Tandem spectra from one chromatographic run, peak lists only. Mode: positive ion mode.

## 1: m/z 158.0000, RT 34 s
[
78.997|63
97.008|438
106.992|344
125.003|1000
]

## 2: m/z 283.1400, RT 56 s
[
81.045|71
111.055|53
122.071|162
138.066|1000
167.093|56
237.135|56
255.145|90
265.085|56
265.131|46
283.138|607
]

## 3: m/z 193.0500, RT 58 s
[
84.057|615
87.026|58
97.029|167
143.016|65
147.048|1000
161.027|138
193.053|114
]

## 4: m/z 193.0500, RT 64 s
[
81.034|48
84.057|818
87.026|73
97.029|170
143.016|110
147.048|1000
161.027|346
193.051|56
]

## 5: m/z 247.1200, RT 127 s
[
215.089|1000
]

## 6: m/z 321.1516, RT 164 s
[
289.118|58
303.141|1000
321.150|704
]

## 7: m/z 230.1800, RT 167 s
[
180.138|56
198.149|1000
]

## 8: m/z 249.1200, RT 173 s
[
188.095|44
203.118|62
216.090|82
231.113|1000
249.124|437
]

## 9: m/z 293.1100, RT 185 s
[
201.091|34
219.070|762
233.085|46
247.144|37
275.101|59
275.139|156
293.107|1000
]

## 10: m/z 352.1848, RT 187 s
[
266.184|1000
308.194|573
]

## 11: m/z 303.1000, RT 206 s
[
217.105|1000
245.100|661
285.123|79
]

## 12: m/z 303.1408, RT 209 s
[
217.105|253
245.100|54
303.141|1000
]

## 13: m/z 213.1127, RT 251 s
[
83.086|160
93.070|94
95.049|49
95.086|51
107.086|119
109.065|132
111.081|127
121.065|43
121.101|40
125.096|39
135.080|93
139.075|62
149.096|87
153.091|107
155.071|55
157.086|60
167.107|62
175.097|117
177.092|82
185.071|86
195.102|86
213.111|1000
]

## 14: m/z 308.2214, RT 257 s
[
246.222|203
264.232|1000
308.222|834
]

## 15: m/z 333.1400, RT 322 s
[
173.069|106
217.059|462
241.122|19
287.132|26
287.166|21
315.123|31
315.159|21
333.141|1000
]

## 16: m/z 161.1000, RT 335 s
[
105.070|43
119.086|61
133.065|960
136.046|154
161.096|1000
]

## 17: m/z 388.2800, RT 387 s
[
149.060|40
169.087|15
202.159|13
214.159|7
216.174|16
217.183|7
229.182|11
230.153|18
245.177|123
314.247|9
358.276|10
370.274|9
388.285|1000
]

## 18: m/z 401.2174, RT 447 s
[
79.055|108
81.070|72
83.086|1000
91.054|198
93.070|75
97.101|635
107.086|174
111.081|543
125.096|851
129.091|85
135.081|78
139.076|80
157.086|185
171.102|138
175.097|564
189.112|569
213.112|361
227.128|511
359.206|68
383.210|133
]

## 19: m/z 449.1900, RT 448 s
[
145.074|127
233.054|260
291.095|99
305.147|228
347.158|57
349.138|569
449.189|1000
]

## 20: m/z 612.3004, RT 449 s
[
82.026|13
129.934|14
214.059|54
255.157|92
273.169|22
292.087|15
336.144|305
362.123|19
380.134|138
421.228|37
447.210|57
529.200|15
595.274|17
612.302|1000
]

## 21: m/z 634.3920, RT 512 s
[
115.075|43
117.091|1000
175.051|58
175.133|290
193.061|608
193.144|45
207.113|51
211.072|265
233.093|103
251.102|301
251.186|154
269.113|40
309.145|403
327.154|50
367.187|255
425.231|45
]

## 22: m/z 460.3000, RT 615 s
[
459.792|37
460.301|1000
460.361|226
]

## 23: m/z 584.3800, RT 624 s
[
103.075|8
117.091|11
553.365|10
553.864|8
584.382|1000
]

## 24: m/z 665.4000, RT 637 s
[
103.076|10
117.091|9
255.157|13
313.198|16
357.226|9
371.242|9
415.268|10
429.286|10
473.312|9
502.330|9
531.352|12
585.370|9
665.409|1000
]

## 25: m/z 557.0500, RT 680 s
[
91.054|203
117.070|49
118.078|74
149.096|44
165.070|218
179.085|317
193.101|188
194.109|723
196.996|1000
198.994|715
222.104|88
247.186|44
273.028|729
275.025|728
283.132|162
338.131|86
339.139|232
395.201|249
421.067|54
475.131|52
477.127|56
]

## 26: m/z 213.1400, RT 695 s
[
113.017|18
129.048|227
131.027|50
145.043|330
147.022|31
179.100|66
195.131|218
197.111|87
213.142|1000
]

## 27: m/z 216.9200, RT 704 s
[
80.948|1000
90.977|271
]

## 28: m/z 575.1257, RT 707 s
[
371.163|1000
439.151|239
]

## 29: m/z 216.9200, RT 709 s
[
80.948|1000
90.977|286
107.967|41
]

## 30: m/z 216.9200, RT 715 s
[
80.948|1000
90.977|277
]

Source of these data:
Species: Pseudo-nitzschia subpacifica
Instrument: Q-Exactive
Preparation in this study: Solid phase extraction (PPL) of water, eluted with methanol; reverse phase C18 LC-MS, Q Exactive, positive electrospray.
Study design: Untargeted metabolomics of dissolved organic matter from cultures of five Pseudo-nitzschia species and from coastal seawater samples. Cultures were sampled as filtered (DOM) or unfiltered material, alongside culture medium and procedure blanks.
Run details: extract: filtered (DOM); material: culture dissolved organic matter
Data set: Pseudonitzschia Metabolomes
Tags: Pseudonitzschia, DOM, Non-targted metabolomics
